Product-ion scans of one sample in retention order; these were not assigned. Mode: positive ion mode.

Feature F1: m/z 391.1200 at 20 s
228.057 1.00 | 264.068 0.43 | 391.118 0.16 | 237.063 0.14 | 309.083 0.07 | 219.052 0.07 | 183.041 0.06 | 149.023 0.06 | 192.047 0.06 | 229.060 0.05 | 85.029 0.05 | 155.028 0.04 | 136.062 0.04 | 263.060 0.04 | 191.039 0.04 | 156.036 0.04 | 206.044 0.03 | 69.034 0.03

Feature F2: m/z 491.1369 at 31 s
491.136 1.00 | 85.029 0.13 | 120.081 0.11 | 72.081 0.11 | 240.172 0.11 | 166.087 0.09 | 99.044 0.08 | 169.097 0.08 | 111.044 0.07 | 70.066 0.07 | 97.029 0.07 | 84.081 0.06 | 466.940 0.06 | 127.039 0.06 | 196.031 0.06 | 129.055 0.06 | 87.044 0.06 | 438.910 0.05

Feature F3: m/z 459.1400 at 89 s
248.900 1.00 | 86.097 0.76 | 72.081 0.76 | 70.065 0.71 | 89.060 0.56 | 406.799 0.52 | 231.893 0.48 | 73.029 0.37 | 93.913 0.36 | 74.102 0.35

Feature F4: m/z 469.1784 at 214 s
113.964 1.00 | 251.180 0.92 | 81.070 0.92 | 415.325 0.83 | 429.260 0.81 | 397.313 0.80 | 109.101 0.73 | 253.195 0.72 | 428.154 0.70 | 95.085 0.69 | 107.086 0.65 | 121.101 0.65 | 209.133 0.57 | 159.117 0.57 | 145.101 0.56 | 305.099 0.50 | 147.117 0.48 | 416.328 0.47

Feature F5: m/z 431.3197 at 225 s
119.086 1.00 | 109.101 0.99 | 81.070 0.95 | 107.086 0.94 | 95.086 0.94 | 413.305 0.89 | 395.298 0.72 | 121.101 0.69 | 159.117 0.61 | 93.070 0.59 | 133.101 0.58 | 105.070 0.57 | 69.070 0.57 | 355.262 0.57 | 147.117 0.55 | 146.027 0.54 | 157.102 0.54 | 145.101 0.52

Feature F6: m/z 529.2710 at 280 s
429.209 1.00 | 411.198 0.85 | 447.219 0.34 | 430.212 0.27 | 412.202 0.26 | 470.236 0.19 | 448.222 0.10 | 409.183 0.08 | 446.210 0.08 | 471.240 0.06 | 452.224 0.05 | 488.247 0.05 | 465.230 0.04 | 428.204 0.04 | 407.165 0.03 | 395.168 0.03 | 335.145 0.03 | 307.113 0.03

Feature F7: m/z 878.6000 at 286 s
488.317 1.00 | 489.317 0.27 | 413.267 0.22 | 414.270 0.05

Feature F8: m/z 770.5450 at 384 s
147.120 1.00 | 91.057 0.68 | 105.073 0.31 | 217.198 0.26 | 133.104 0.23 | 73.047 0.22 | 77.042 0.18 | 433.300 0.17 | 75.026 0.15 | 93.037 0.14 | 447.315 0.13 | 229.002 0.11 | 61.011 0.11 | 321.227 0.10 | 161.135 0.09 | 231.213 0.09 | 129.110 0.09 | 83.086 0.09

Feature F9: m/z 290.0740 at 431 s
121.966 1.00 | 267.058 0.74 | 265.043 0.16 | 243.921 0.14 | 290.074 0.07 | 163.018 0.07 | 166.970 0.06 | 244.905 0.05 | 62.929 0.05 | 267.031 0.05 | 202.893 0.05 | 144.982 0.04 | 222.001 0.04 | 206.828 0.04 | 128.005 0.04 | 73.028 0.03

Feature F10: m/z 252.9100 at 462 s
204.019 1.00 | 148.977 0.72 | 121.966 0.42 | 229.894 0.24 | 184.889 0.22 | 126.866 0.21 | 229.924 0.20 | 185.904 0.20 | 212.024 0.15 | 231.056 0.14 | 230.036 0.12 | 203.024 0.11 | 144.982 0.08 | 229.040 0.06 | 213.045 0.06 | 189.008 0.06 | 103.956 0.05 | 140.991 0.05

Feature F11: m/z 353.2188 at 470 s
230.140 1.00 | 248.901 0.25 | 124.087 0.19 | 266.911 0.15 | 231.144 0.14 | 148.087 0.13 | 220.905 0.06 | 308.899 0.05 | 84.960 0.05 | 192.910 0.04 | 270.059 0.04 | 230.890 0.04 | 83.060 0.03 | 238.916 0.03 | 306.905 0.03 | 307.911 0.03 | 174.900 0.03 | 202.895 0.02

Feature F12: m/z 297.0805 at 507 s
244.885 1.00 | 283.030 0.84 | 272.880 0.70 | 216.892 0.58 | 232.927 0.47 | 251.848 0.24 | 91.058 0.24 | 228.912 0.22 | 234.902 0.22 | 250.936 0.20 | 84.960 0.18 | 256.906 0.17 | 284.030 0.17 | 253.882 0.16 | 281.052 0.15 | 279.905 0.15 | 205.123 0.14 | 244.864 0.14

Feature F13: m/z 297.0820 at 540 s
244.885 1.00 | 232.927 0.56 | 283.030 0.48 | 272.880 0.45 | 216.891 0.26 | 84.960 0.17 | 246.886 0.15 | 267.001 0.14 | 253.880 0.13 | 200.920 0.13 | 133.822 0.13 | 274.910 0.13 | 91.057 0.13 | 91.989 0.12 | 250.934 0.12 | 112.900 0.10

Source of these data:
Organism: Rattus norvegicus
Acquired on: Q Exactive
Material: feces
Title: ONR RatStudy
